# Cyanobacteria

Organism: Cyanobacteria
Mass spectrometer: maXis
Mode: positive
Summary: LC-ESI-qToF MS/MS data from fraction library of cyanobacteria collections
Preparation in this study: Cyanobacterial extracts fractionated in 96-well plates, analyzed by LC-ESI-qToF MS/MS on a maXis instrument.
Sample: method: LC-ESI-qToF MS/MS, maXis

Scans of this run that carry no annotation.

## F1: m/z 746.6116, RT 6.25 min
134.1071  100
353.1279  96
285.1772  94
177.1067  92
690.7883  92
269.1646  90
645.3702  88
381.2575  85
205.0427  81
285.9911  81
495.2319  81
592.4806  81
744.5468  79
298.8417  75
611.2444  75
133.0857  73
309.1897  71
730.5190  69
424.8101  67
614.2794  67
729.5588  56
743.4525  52

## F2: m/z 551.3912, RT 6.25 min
200.0941  100
519.3253  83
305.1851  73
207.0547  66
166.0875  64
453.2687  61
155.1122  60
185.0797  60
465.2516  60
305.1538  59
461.2613  59
523.1871  59
521.3359  57
549.8358  57
287.1434  55
389.1559  55
359.3072  54
508.8329  54
549.3292  54
527.3198  53
549.2573  53
245.1289  52

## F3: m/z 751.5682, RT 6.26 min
749.5002  100
649.2447  24
621.7612  22
608.8610  22
440.2202  19
292.9364  18
739.9479  18
310.1918  17
675.6505  17
522.1912  16
678.1827  16
317.1712  16
732.3015  16
452.4560  15
724.2074  15
158.9657  15
304.2162  15
685.5262  15
730.7350  15
335.1271  15
407.2620  15
440.3372  15

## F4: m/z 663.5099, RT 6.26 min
661.4487  100
387.2544  20
585.7375  20
331.1819  18
595.4498  17
605.8542  17
184.0443  16
570.2917  15
191.1012  15
536.2980  15
531.3775  14
622.3122  14
317.2098  14
182.1886  13
372.4182  13
539.2744  13
563.3499  13
320.8790  13
386.2250  13
595.7850  13
309.2285  12
579.2480  12

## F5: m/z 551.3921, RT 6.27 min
527.3199  100
199.0877  70
520.3370  67
352.8404  44
161.1160  42
188.1031  42
470.2778  41
332.8973  40
549.2952  40
111.0405  39
364.1794  37
177.1069  36
480.2660  36
171.0568  36
213.1238  36
301.1345  36
210.1122  35
466.2509  35
543.7769  34
547.8408  33
425.2054  32
485.3433  32

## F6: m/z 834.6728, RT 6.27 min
133.0835  100
773.7735  82
117.0934  81
226.9546  74
778.3478  69
212.0385  58
515.2964  57
820.5900  57
271.0326  56
291.7148  56
686.7148  56
750.4883  55
175.0969  54
810.0820  52
496.1985  51
119.0787  50
586.0121  46
225.1643  44
311.9294  44
353.2106  44
467.8897  44
288.9103  43

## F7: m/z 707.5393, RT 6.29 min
705.4742  100
703.5354  35
393.3094  25
133.0904  22
547.0815  21
482.9171  21
424.9048  20
587.4921  19
663.9013  19
705.4025  19
363.1394  19
704.4512  18
438.8974  17
571.7565  17
586.9374  17
334.9557  17
529.3743  17
544.7750  17
589.8486  17
705.2174  17
705.8835  17
150.9318  16

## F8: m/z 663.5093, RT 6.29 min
661.4450  100
178.1068  21
549.9903  21
628.4838  21
585.4869  20
290.9436  19
158.9682  18
483.7878  18
619.2524  18
385.2086  18
422.1851  18
260.0482  18
288.9204  17
152.1053  17
559.2286  17
297.1619  16
546.8442  16
611.6436  15
297.2408  15
347.0804  15
541.8338  15
595.3710  14

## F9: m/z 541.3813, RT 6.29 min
539.3837  100
439.2537  88
200.1280  58
472.9229  57
232.1251  56
475.7874  53
221.1327  52
538.3468  50
188.0948  49
530.3547  49
177.1117  48
244.9858  48
339.9720  48
311.2161  47
289.1572  45
538.2954  45
313.2756  44
504.6711  43
528.9943  43
133.0833  42
287.1774  42
500.9936  42

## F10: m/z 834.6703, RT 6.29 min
288.9181  100
424.9212  84
133.0845  83
618.2424  83
765.2818  79
468.7639  76
573.3757  75
177.1137  72
357.1452  72
588.6939  71
661.2271  69
226.9439  67
178.1174  65
763.1690  65
446.7839  61
447.2299  61
832.4200  61
818.6017  60
486.7649  59
754.4846  59
301.1758  57
817.5936  57

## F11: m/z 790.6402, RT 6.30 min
133.0819  100
647.1416  57
773.5739  54
529.7866  52
135.0932  45
234.1703  45
698.7103  45
725.1770  45
775.3630  43
227.9473  42
592.3406  42
698.1265  42
351.1003  41
708.4293  41
174.0266  40
262.1479  40
331.2180  40
630.8062  40
753.8123  40
773.5317  39
220.1630  38
283.1744  38

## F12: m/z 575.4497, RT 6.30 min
573.3922  100
474.2930  38
475.3088  35
187.0889  29
483.2870  29
177.1154  28
333.1914  27
546.2719  26
161.0351  26
541.3336  25
360.8711  22
371.1631  22
447.2696  22
279.0732  22
542.3483  22
292.2310  21
297.1653  21
339.9647  21
541.7319  21
541.8573  21
386.1819  21
195.0614  20

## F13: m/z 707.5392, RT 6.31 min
705.4725  100
704.5279  28
703.5352  26
226.9546  19
133.0833  16
661.3441  16
282.7991  16
421.0159  15
630.8655  15
425.7212  15
623.3197  14
301.2066  14
599.4626  14
618.8011  13
223.0397  13
486.8654  13
573.3578  13
464.1512  13
584.7065  13
188.0728  12
289.9460  12
373.8209  12

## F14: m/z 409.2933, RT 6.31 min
406.2542  100
133.0834  93
221.1372  83
243.1483  71
318.1942  68
188.1001  68
199.1257  63
233.0689  58
168.1059  38
178.1199  36
353.1877  35
232.1309  34
307.6797  34
406.7607  34
254.1398  33
274.1738  33
407.7492  32
174.0711  31
265.1737  31
166.0849  30
291.8708  30
83.9372  28

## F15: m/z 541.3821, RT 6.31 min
539.3662  100
538.8485  77
538.3423  63
155.0948  58
476.3088  44
530.8640  41
221.1341  38
177.1146  38
531.3652  32
530.3522  31
539.3234  29
166.0903  28
301.1306  28
298.1711  27
133.0838  26
298.6731  26
320.1801  24
250.9402  24
453.2794  24
199.1239  23
539.2486  23
237.1552  22

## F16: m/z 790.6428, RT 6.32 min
133.0846  100
134.0883  84
773.5596  84
450.3749  76
420.8933  72
517.0593  72
221.1325  67
544.2678  67
779.4188  67
221.1799  65
693.9723  61
216.9234  59
174.0264  57
700.7418  57
331.2032  56
177.1278  55
403.2548  55
787.5021  55
195.0585  53
288.9167  53
450.2144  53
548.5018  53

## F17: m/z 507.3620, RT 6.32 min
475.2993  100
166.0849  84
210.1142  82
188.1038  78
484.2984  76
483.2916  73
483.7961  65
505.3078  55
177.1104  54
144.0768  52
233.0719  50
433.2943  48
113.0559  47
145.0172  45
316.0057  45
362.7138  45
427.7688  44
392.6738  43
171.0696  42
505.8025  42
305.1747  41
112.0424  40

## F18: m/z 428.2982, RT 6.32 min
420.2865  100
199.1230  68
420.7954  66
226.9475  63
329.1834  62
421.2918  57
406.2579  52
387.3245  49
397.2344  48
221.1366  42
155.0948  41
426.2676  41
318.1960  41
177.1094  40
340.7207  39
210.1128  37
425.2680  37
133.0822  36
144.0721  36
168.1111  36
181.2065  36
243.1448  36

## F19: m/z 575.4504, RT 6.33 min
541.3439  100
573.3959  87
541.8452  37
493.2496  30
542.8437  30
549.8101  30
166.0874  30
348.2491  29
133.0948  29
107.0844  28
542.3847  27
210.1095  27
233.1387  27
535.7582  27
572.8177  25
422.9088  24
550.3492  24
428.2093  23
437.0226  23
442.9676  23
235.1244  23
256.8355  23

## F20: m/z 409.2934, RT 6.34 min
133.0827  100
406.7582  99
177.1111  97
406.2569  97
307.1781  63
318.1953  51
407.2585  50
265.1596  45
146.0891  37
398.7707  35
407.7658  32
210.1084  31
221.1326  31
318.6940  30
127.1425  25
99.0183  23
397.2480  22
199.1303  22
384.2520  22
319.6967  22
371.1702  22
133.1064  21

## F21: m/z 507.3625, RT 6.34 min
483.2938  100
210.1154  74
475.8029  71
475.3053  68
505.2999  67
276.1581  64
188.1006  63
421.2180  54
171.0628  51
200.1008  47
505.8094  44
298.6767  44
166.0837  40
211.1165  38
336.2172  37
396.7390  37
486.2423  33
233.0903  33
177.1121  32
346.2354  32
417.2393  32
418.2542  32

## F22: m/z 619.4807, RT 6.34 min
617.4263  100
586.8793  38
516.2589  38
243.9463  37
473.1911  37
288.9236  36
480.1305  35
371.1495  35
594.3524  35
177.1094  32
374.7799  32
613.1259  32
247.9478  31
403.1472  31
487.2522  30
519.3250  30
165.0938  28
341.1877  28
573.9666  28
585.3471  28
226.9567  28
309.1059  28

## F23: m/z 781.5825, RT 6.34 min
226.1149  100
457.3757  96
460.2577  90
555.6711  88
320.8609  81
359.1602  81
578.8788  77
288.9135  75
684.3329  75
709.5261  75
158.9556  73
425.9063  73
516.3674  71
537.2891  69
681.7477  69
300.0266  67

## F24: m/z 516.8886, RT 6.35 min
515.3444  100
388.2428  63
508.3354  34
389.2502  18
221.1339  16
417.2398  14
243.1469  13
406.2440  12
166.0837  11
223.1528  9
232.1228  9
254.1387  9
146.1027  9
485.2860  8
509.3388  8
303.1304  8
428.7534  8
337.1740  8
345.2307  8
481.3175  8
133.0855  7
442.2727  7

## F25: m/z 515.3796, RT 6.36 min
388.2461  100
389.2504  37
254.1433  26
276.1927  23
508.3393  21
508.8450  17
166.0842  16
113.0602  16
233.0615  15
417.7337  14
210.1139  14
188.9173  13
491.2847  13
188.1005  10
277.1435  10
232.1304  10
298.1723  10
309.0988  10
417.2345  10
176.0303  9
221.1326  9
415.2735  9

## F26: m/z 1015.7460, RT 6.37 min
288.9236  100
893.0054  91
565.1224  89
796.3912  87
295.1819  83
566.8459  79
928.6163  79
944.0435  79
729.6911  77
996.9396  77
62.0638  74
597.8899  74
965.6980  74

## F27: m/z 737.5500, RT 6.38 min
734.5540  100
636.8186  86
601.1745  80
691.7775  72
423.8550  67
682.7717  66
154.9858  64
365.1331  64
512.8187  64
603.7294  64
669.3943  64
700.6263  64
559.7838  62
205.9615  61
517.7748  61
626.3149  59
661.7795  59
179.9415  58
448.7673  58
563.2645  56
639.2518  56
385.9041  55

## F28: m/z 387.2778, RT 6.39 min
384.2417  100
384.7436  100
177.1086  95
133.0824  94
385.2444  76
131.0668  48
199.1221  43
371.2251  43
296.1842  35
221.1375  32
376.2529  27
155.0956  24
341.1175  23
354.1046  21
264.1561  20
340.2065  20
222.1398  19
239.1515  19
319.2299  19
97.0968  19
385.1847  19
303.0053  18

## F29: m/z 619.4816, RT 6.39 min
617.4286  100
616.4789  43
538.3224  37
319.1552  34
552.2930  31
433.7665  31
545.2064  31
585.8763  31
521.3493  30
338.3514  29
473.7926  28
191.1394  27
278.1725  26
453.2854  26
495.9893  26
527.2921  26
419.2696  25
534.8278  24
247.2022  24
594.3420  24
596.7317  24
394.7944  23

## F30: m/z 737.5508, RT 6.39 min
593.3041  100
665.6913  87
734.5641  86
337.9232  67
508.8282  64
479.7768  61
581.7310  61
506.8323  59
529.8224  59
705.1107  59
475.3014  56
433.0538  54
704.5031  53
298.0129  51
388.8809  50
515.3498  50
636.1603  50

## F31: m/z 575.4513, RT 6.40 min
573.4033  100
541.3371  64
331.1777  34
530.7391  27
540.0277  26
571.8746  26
315.1747  25
426.8429  25
274.9388  24
549.3226  24
454.7825  24
147.0209  23
289.0756  23
573.3273  23
462.8826  23
497.8039  23
528.5131  23
288.9233  22
511.1834  22
454.8419  22
541.8359  22
542.1620  22

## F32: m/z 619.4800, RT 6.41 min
617.4244  100
586.3773  99
279.9212  77
315.2241  77
453.2896  62
443.9312  60
333.2090  58
353.0716  56
371.1548  56
221.1442  55
476.8386  55
331.2030  54
585.3801  53
141.1627  51
158.9635  51
389.3166  51
260.0702  50
441.8830  47
585.8665  47
507.8812  46

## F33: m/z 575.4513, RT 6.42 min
541.3356  100
541.8390  90
573.3921  87
475.8395  79
382.1049  71
323.7297  66
233.0667  63
163.1456  59
228.9366  57
241.1779  57
475.2969  57
542.3459  56
542.8433  55
498.0569  54
168.1121  52
380.2902  52
505.3009  52
291.2216  50
450.7760  50
475.3534  49
441.7659  48
507.0966  48

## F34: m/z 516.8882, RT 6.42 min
417.2406  100
388.2427  67
508.3376  34
508.8391  32
515.3419  28
298.1606  27
418.2386  27
508.9448  27
509.9106  27
188.1109  26
241.1285  25
428.2585  25
433.3064  25
491.2665  24
210.1043  24
301.2115  24
417.7328  23
323.7261  23
494.8109  23
287.1769  22
261.1401  22
470.3244  22

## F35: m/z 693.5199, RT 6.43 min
494.1779  100
205.0454  93
465.1977  84
164.9811  80
356.9002  80
619.0186  80
492.8780  79
454.8503  70
289.9255  68
335.1228  68
484.8602  68
535.2144  68
288.9233  66
691.0650  66
630.3154  64
662.4088  64
486.8730  45

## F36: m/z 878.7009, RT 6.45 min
177.1072  100
795.5375  49
623.4688  47
127.1456  46
133.0814  46
384.9388  46
832.5424  46
653.0682  45
876.6415  45
767.2700  42
770.0787  41
307.1807  40
721.0552  40
406.2540  39
595.8037  39
820.8855  38
353.2626  37
735.3415  37
875.0394  37
221.1414  36
292.8952  35
352.0703  35

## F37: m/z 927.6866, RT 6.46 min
924.6688  100
923.6755  96
226.9509  61
133.0858  51
925.6841  45
487.2966  43
850.3427  43
795.5435  42
709.8448  40
904.2170  40
177.1016  37
675.5317  37
771.7488  37
923.3513  36
715.2533  35
879.4913  34
884.6636  34
798.4941  34
520.2648  33
614.2556  33
725.7456  33
845.8970  33

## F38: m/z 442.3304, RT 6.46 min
351.2001  100
166.0878  41
133.0841  39
188.1003  24
177.1151  22
210.1085  22
340.2053  21
409.2624  21
333.1839  18
409.7680  18
437.2321  18
439.2602  17
289.1650  16
254.1420  16
144.0748  15
351.7031  15
183.2048  14
276.1568  14
340.7079  13
375.1992  13
329.1883  11
199.1417  11

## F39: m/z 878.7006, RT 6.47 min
861.6104  100
264.3313  69
125.1286  65
71.9517  64
127.1426  62
378.9028  62
184.2145  59
372.1725  59
133.0834  58
704.0925  53
783.6543  52
795.5667  51
134.0911  50
215.1714  50
785.4605  50
859.1115  50
733.0236  49
543.3501  48
820.8696  48
313.1574  47
668.7155  47
685.6932  45

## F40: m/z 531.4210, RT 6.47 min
529.3734  100
497.3241  62
497.8223  35
529.4250  32
144.0747  25
209.0524  25
293.2159  24
323.7376  24
493.7809  24
276.0592  23
254.1398  23
505.2919  23
199.0990  22
210.1065  22
279.1997  22
166.0928  22
228.9492  22
377.2194  22
402.2689  22
498.8267  22
483.3023  21
183.2116  21

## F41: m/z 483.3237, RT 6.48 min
461.2760  100
453.2910  93
395.2253  54
453.7969  38
189.0401  24
462.2686  23
323.2400  19
480.3115  19
232.1343  17
310.6758  17
144.0718  17
189.9886  17
221.1286  17
439.2552  16
280.1183  16
481.2565  16
235.1766  15
243.1514  15
254.1334  14
418.8752  14
480.2827  14
133.0829  14

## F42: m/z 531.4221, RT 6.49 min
497.8193  100
505.8013  72
497.3135  67
489.4692  48
453.8117  45
529.3640  42
437.2894  39
164.1312  38
453.2946  38
217.1113  36
232.1312  36
289.1790  36
121.0590  35
439.7605  35
327.9301  35
394.8781  35
439.2686  35
194.9281  34
279.2029  34
189.0432  33
349.2381  33
432.7895  33

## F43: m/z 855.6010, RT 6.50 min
853.6022  100
802.7457  91
129.9883  84
125.1352  79
491.3954  79
441.2631  77
795.5439  77
566.7941  74
691.3749  74
158.9657  72
746.2794  70
767.4914  70
226.9418  68
366.9077  68
457.2057  67
777.4928  67
331.1963  65
597.4573  65
852.5085  65
659.3604  63
731.4077  63
309.1935  61

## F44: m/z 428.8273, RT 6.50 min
420.7862  100
329.6865  81
420.2876  73
329.1857  70
177.1108  68
155.0986  66
340.2112  60
133.0839  60
221.1356  53
124.0783  52
415.2486  51
406.7600  42
188.1011  38
318.1999  36
195.1171  36
265.1582  34
102.0639  34
296.6921  34
367.2495  31
201.1176  26
330.1899  25
277.0929  24

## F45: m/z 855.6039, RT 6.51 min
240.8845  100
130.9884  75
383.7486  75
159.9583  69
309.1826  68
183.2106  65
544.7233  62
756.2013  62
129.9894  61
360.2395  61
623.7769  61
799.3479  58
139.1130  56
295.1647  55
365.1405  55
491.3947  55
221.1351  54
355.2404  54
514.3022  54
591.3860  54
764.7140  54
226.9415  52

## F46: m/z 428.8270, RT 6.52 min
329.1868  100
420.7889  68
221.1338  53
199.1235  49
420.2884  46
177.1103  42
340.2065  41
406.2512  38
233.0666  29
391.1608  29
329.6893  26
133.0851  25
254.1367  23
265.1625  22
155.0961  18
174.0789  18
340.7060  18
102.0697  17
152.0585  17
166.0824  16
189.0457  16
210.1161  16

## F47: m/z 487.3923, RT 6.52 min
453.7891  100
453.2888  87
461.2685  64
461.7767  42
188.1001  36
485.2939  31
177.1100  31
485.3424  24
133.0932  21
145.0124  21
166.0869  21
210.1162  21
323.0570  21
327.0076  21
254.1324  21
289.1704  20
454.8030  20
484.2953  20
158.9655  20
279.1962  20
418.8786  20
395.7330  19

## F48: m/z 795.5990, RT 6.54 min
791.5930  100
792.5903  78

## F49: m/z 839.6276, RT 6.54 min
836.6273  100
835.6146  52

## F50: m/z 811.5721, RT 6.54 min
226.9505  100
528.4218  81
767.4865  81
439.2556  75
271.2531  70
205.1510  69
390.9090  64
725.7446  63
809.5318  62
671.7082  59
725.3532  59
177.1173  58
707.4913  58
753.3472  58
360.8859  56
452.7943  53
722.7665  53
771.0345  53
555.2065  52
621.1105  52
752.5226  52
263.1544  51

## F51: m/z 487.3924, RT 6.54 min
453.2904  100
453.7897  61
395.7245  46
133.0857  41
461.7721  41
277.0958  38
461.2812  38
188.1035  35
485.3305  33
110.1084  31
454.2819  27
276.1547  26
376.8710  25
201.8830  25
351.1932  25
184.8766  23
254.1438  23
334.1873  23
485.7906  23
462.2579  23
305.1573  22
105.0673  22

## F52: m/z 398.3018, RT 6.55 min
307.1699  100
365.2394  84
144.0743  69
243.1665  37
307.6714  36
296.1797  34
210.1157  33
199.1239  32
333.1802  32
366.0082  32
133.0910  31
254.1366  31
360.2547  28
134.0932  28
188.1051  28
232.1249  28
245.1787  26
314.1299  26
161.1158  26
377.2151  26
285.1591  25
372.2411  25

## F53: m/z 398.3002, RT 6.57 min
307.1722  100
133.0834  49
210.1131  45
232.1310  32
233.1297  32
166.0901  31
188.1045  31
333.1883  30
144.0735  29
199.1155  29
290.1631  28
393.2072  28
141.1652  27
132.0727  27
296.1846  27
155.0973  26
287.0052  26
373.2171  26
308.1757  25
365.2434  25
254.1268  25
285.1705  25

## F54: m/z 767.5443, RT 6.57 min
765.5342  100
430.9154  66
492.8805  47
417.8407  45
724.4339  45
765.4849  44
581.4049  40
226.9542  39
715.1086  39
651.8024  38
183.2107  37
279.1494  37
560.0427  36
359.8091  36
370.9060  34
700.4522  34
105.8706  31
679.4265  31
765.4517  31
449.1214  31
765.4677  31
271.2552  30

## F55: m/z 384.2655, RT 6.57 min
133.0885  100
175.0939  86
277.0902  60
296.1796  56
177.1116  49
243.1473  42
293.1542  40
362.2341  40
376.7667  38
207.0664  38
199.1299  37
253.1900  37
204.8917  36
155.0945  34
321.1033  32
362.7291  32
237.0602  32
145.0173  31
196.0772  31
322.8854  31
102.0636  31
127.1469  30

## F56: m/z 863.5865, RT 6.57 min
795.5411  100
796.5510  49
797.5503  25
861.5998  18
860.5733  14
486.8435  11
820.9312  11
133.0880  10
175.0915  10
341.2647  9
265.1673  9
360.2774  9
166.0131  9
316.2870  9
320.9143  9
499.1995  9
195.0641  9
795.6610  9
135.0005  8
566.2535  8
447.3517  7
158.9580  7

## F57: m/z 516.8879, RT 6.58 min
508.3388  100
417.2322  85
210.1153  80
453.2984  77
508.8423  72
298.1815  68
222.1429  60
122.0617  58
439.2599  56
273.1827  55
495.7724  54
375.0380  50
428.2666  50
385.1787  48
209.1039  47
214.9200  47
398.8784  47
226.9505  46
255.1383  46
166.0875  45
199.1254  44
487.3618  44

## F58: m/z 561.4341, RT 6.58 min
220.9324  100
559.3929  73
497.8308  63
226.9476  59
472.3427  57
356.9118  50
431.2832  48
542.3013  48
559.3505  48
137.1201  46
193.9232  44
162.9196  43
288.9273  42
444.8798  42
287.1434  41
528.5363  41
145.0125  40
496.8543  40
424.9045  39
442.8462  39
540.2917  39
497.3098  37

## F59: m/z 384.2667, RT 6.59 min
221.1345  100
133.0827  89
155.0938  88
271.1221  69
228.1062  46
183.0792  44
120.0927  41
152.0609  41
309.0809  41
283.1730  39
184.2141  38
322.1774  38
284.1158  38
285.1668  36
293.1411  36
363.2205  36
125.1283  36
277.0908  36
321.1197  36
362.2312  36
296.1398  35
215.0570  34

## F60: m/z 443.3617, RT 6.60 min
409.2617  100
417.7505  59
409.7655  47
410.7671  32
417.2430  29
441.3102  27
188.1004  21
166.0899  21
232.1208  21
333.2017  19
421.2443  18
418.2635  18
145.1010  17
148.9818  17
419.7505  17
144.0736  17
259.1626  17
383.1131  16
441.7658  16
210.1036  15
282.9105  15
189.1277  15
